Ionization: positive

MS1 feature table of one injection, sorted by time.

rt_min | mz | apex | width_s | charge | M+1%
18.05 | 301.833 | 1.6e1 | 5 | - | -
18.07 | 293.844 | 6.7e1 | 13 | - | -
18.08 | 363.787 | 2.3e1 | 2 | - | -
18.08 | 291.851 | 1.3e1 | 3 | - | -
18.08 | 494.734 | 1.3e1 | 4 | - | -
18.09 | 503.739 | 1.2e1 | 3 | - | -
18.09 | 206.429 | 9.1e0 | 4 | - | -
18.10 | 415.753 | 2.6e1 | 4 | - | -
18.11 | 259.885 | 2.9e1 | 7 | - | -
18.11 | 136.459 | 1.0e1 | 4 | - | -
18.11 | 307.853 | 1.3e1 | 5 | - | -
18.12 | 139.963 | 6.1e1 | 6 | - | -
18.13 | 151.949 | 1.3e1 | 7 | - | -
18.14 | 157.997 | 1.2e1 | 5 | - | -
18.14 | 185.918 | 1.2e1 | 4 | - | -
18.15 | 363.791 | 3.1e1 | 6 | - | -
18.15 | 104.955 | 9.1e0 | 4 | - | -
18.16 | 159.962 | 5.8e1 | 2 | - | -
18.16 | 111.969 | 6.8e1 | 11 | - | -
18.16 | 336.857 | 1.6e1 | 3 | - | -
18.16 | 318.784 | 1.4e1 | 5 | - | -
18.16 | 163.938 | 1.2e1 | 3 | - | -
18.16 | 480.708 | 1.1e1 | 4 | - | -
18.17 | 187.957 | 9.1e0 | 5 | - | -
18.18 | 114.966 | 5.6e1 | 10 | - | -
18.18 | 140.994 | 1.3e1 | 7 | - | -
18.18 | 169.982 | 1.2e1 | 5 | - | -
18.19 | 139.961 | 5.2e1 | 4 | - | -
18.19 | 295.863 | 1.7e1 | 5 | - | -
18.19 | 131.930 | 1.2e1 | 4 | - | -
18.20 | 117.934 | 2.4e1 | 12 | - | -
18.20 | 171.989 | 1.6e1 | 4 | - | -
18.21 | 159.966 | 5.2e1 | 15 | - | -
18.21 | 154.987 | 5.1e1 | 3 | - | -
18.21 | 149.955 | 2.0e1 | 5 | - | -
18.21 | 386.822 | 1.2e1 | 3 | - | -
18.22 | 303.878 | 2.6e1 | 4 | - | -
18.22 | 138.978 | 1.1e1 | 3 | - | -
18.22 | 146.975 | 8.1e0 | 5 | - | -
18.22 | 453.777 | 1.1e1 | 4 | - | -
18.23 | 408.781 | 2.7e1 | 3 | - | -
18.25 | 263.862 | 3.0e1 | 8 | - | -
18.25 | 135.944 | 1.2e1 | 7 | - | -
18.26 | 105.956 | 9.1e0 | 4 | - | -
18.27 | 275.890 | 2.4e1 | 6 | - | -
18.27 | 303.870 | 2.2e1 | 6 | - | -
18.27 | 241.878 | 1.9e1 | 4 | - | -
18.28 | 338.839 | 3.7e1 | 7 | - | -
18.28 | 100.506 | 1.2e1 | 4 | - | -
18.29 | 124.954 | 9.1e0 | 4 | - | -
18.30 | 139.963 | 4.2e1 | 16 | - | -
18.30 | 137.965 | 9.1e0 | 5 | - | -
18.32 | 276.893 | 1.6e1 | 7 | - | -
18.33 | 234.940 | 2.4e1 | 5 | - | -
18.33 | 287.887 | 1.8e1 | 5 | - | -
18.33 | 363.796 | 1.3e1 | 4 | - | -
18.34 | 258.882 | 6.2e1 | 4 | - | -
18.34 | 100.926 | 1.5e1 | 4 | - | -
18.37 | 143.958 | 4.3e1 | 44 | - | -
18.37 | 114.963 | 3.2e1 | 9 | - | -
18.37 | 153.944 | 1.3e1 | 9 | - | -
18.37 | 415.763 | 1.2e1 | 6 | - | -
18.39 | 115.969 | 2.2e1 | 4 | - | -
18.39 | 184.979 | 1.6e1 | 5 | - | -
18.40 | 145.928 | 3.9e1 | 4 | - | -
18.40 | 338.836 | 3.3e1 | 4 | - | -
18.40 | 149.945 | 9.8e0 | 5 | - | -
18.41 | 414.750 | 2.0e1 | 4 | - | -
18.41 | 137.958 | 9.1e0 | 5 | - | -
18.43 | 259.880 | 1.7e1 | 7 | - | -
18.43 | 107.949 | 1.1e1 | 5 | - | -
18.44 | 186.957 | 4.5e1 | 23 | - | -
18.44 | 111.971 | 1.8e1 | 6 | - | -
18.44 | 163.935 | 1.3e1 | 6 | - | -
18.45 | 112.954 | 2.1e1 | 6 | - | -
18.45 | 146.941 | 1.3e1 | 4 | - | -
18.49 | 263.862 | 2.4e1 | 7 | - | -
18.50 | 107.951 | 1.1e1 | 4 | - | -
18.51 | 142.958 | 3.3e1 | 14 | - | -
18.52 | 236.946 | 1.0e1 | 2 | - | -
18.53 | 145.932 | 4.3e1 | 12 | - | -
18.54 | 258.885 | 4.2e1 | 6 | - | -
18.54 | 182.983 | 2.0e1 | 5 | - | -
18.55 | 100.934 | 1.7e1 | 5 | - | -
18.55 | 137.960 | 9.3e0 | 4 | - | -
18.56 | 276.890 | 1.0e1 | 6 | - | -
18.58 | 154.963 | 1.9e1 | 4 | - | -
18.60 | 246.857 | 2.2e1 | 5 | - | -
18.60 | 135.943 | 1.9e1 | 5 | - | -
18.60 | 262.855 | 9.6e0 | 5 | - | -
18.61 | 193.919 | 2.9e1 | 5 | - | -
18.63 | 118.942 | 4.7e1 | 15 | - | -
18.63 | 115.963 | 1.1e1 | 6 | - | -
18.64 | 114.965 | 2.3e1 | 3 | - | -
18.65 | 117.935 | 3.8e1 | 18 | - | -
18.65 | 135.943 | 2.4e1 | 8 | - | -
18.66 | 184.979 | 9.1e0 | 4 | - | -
18.67 | 139.963 | 3.4e1 | 11 | - | -
18.68 | 275.877 | 8.1e0 | 3 | - | -
18.70 | 130.963 | 4.6e1 | 9 | - | -
18.70 | 195.913 | 8.1e0 | 5 | - | -
18.71 | 118.941 | 5.1e1 | 21 | - | -
18.71 | 126.965 | 8.2e0 | 4 | - | -
18.72 | 114.973 | 1.4e1 | 5 | - | -
18.72 | 281.050 | 1.1e1 | 4 | - | -
18.73 | 112.957 | 1.8e1 | 2 | - | -
18.73 | 146.937 | 1.7e1 | 4 | - | -
18.74 | 156.965 | 9.1e0 | 4 | - | -
18.75 | 193.914 | 1.8e1 | 5 | - | -
18.75 | 163.936 | 1.0e1 | 5 | - | -
18.76 | 139.962 | 1.9e1 | 7 | - | -
18.76 | 114.965 | 1.6e1 | 10 | - | -
18.76 | 186.954 | 3.4e1 | 7 | - | -
18.76 | 107.949 | 1.7e1 | 11 | - | -
18.77 | 142.962 | 2.9e1 | 6 | - | -
18.78 | 111.970 | 1.0e1 | 3 | - | -
18.84 | 112.954 | 1.0e1 | 9 | - | -
18.85 | 145.931 | 4.8e1 | 9 | - | -
18.85 | 159.963 | 1.5e1 | 4 | - | -
18.87 | 100.935 | 9.4e0 | 5 | - | -
18.87 | 258.883 | 3.2e1 | 5 | - | -
18.88 | 408.769 | 1.6e1 | 6 | - | -
18.93 | 186.956 | 3.1e1 | 8 | - | -
18.93 | 195.913 | 1.1e1 | 3 | - | -
18.94 | 262.856 | 1.1e1 | 6 | - | -
18.98 | 139.961 | 2.2e1 | 9 | - | -
18.99 | 135.944 | 2.8e1 | 14 | - | -
18.99 | 100.935 | 1.4e1 | 4 | - | -
18.99 | 149.950 | 8.1e0 | 6 | - | -
19.00 | 112.959 | 9.1e0 | 3 | - | -
19.01 | 263.870 | 1.0e1 | 5 | - | -
19.03 | 159.968 | 1.4e1 | 6 | - | -
19.04 | 117.936 | 3.8e1 | 7 | - | -
19.07 | 130.965 | 4.6e1 | 22 | - | -
19.08 | 100.930 | 1.3e1 | 4 | - | -
19.08 | 193.921 | 1.3e1 | 4 | - | -
19.09 | 146.936 | 2.1e1 | 9 | - | -
19.10 | 107.950 | 2.0e1 | 8 | - | -
19.11 | 135.944 | 3.0e1 | 23 | - | -
19.11 | 115.963 | 8.1e0 | 6 | - | -
19.13 | 139.961 | 1.9e1 | 8 | - | -
19.13 | 114.961 | 1.5e1 | 6 | - | -
19.16 | 118.942 | 3.9e1 | 14 | - | -
19.21 | 142.962 | 1.9e1 | 3 | - | -
19.21 | 159.963 | 1.2e1 | 4 | - | -
19.22 | 114.954 | 8.1e0 | 3 | - | -
19.23 | 117.933 | 4.5e1 | 16 | - | -
19.23 | 146.937 | 2.1e1 | 3 | - | -
19.24 | 143.957 | 3.1e1 | 12 | - | -
19.25 | 258.885 | 1.5e1 | 5 | - | -
19.27 | 241.880 | 1.5e1 | 4 | - | -
19.29 | 195.913 | 1.5e1 | 4 | - | -
19.30 | 145.927 | 4.9e1 | 7 | - | -
19.31 | 142.955 | 2.5e1 | 3 | - | -
19.31 | 100.930 | 1.5e1 | 4 | - | -
19.34 | 193.916 | 8.1e0 | 9 | - | -
19.36 | 159.965 | 1.1e1 | 7 | - | -
19.38 | 146.936 | 1.6e1 | 8 | - | -
19.41 | 128.950 | 4.4e1 | 21 | - | -
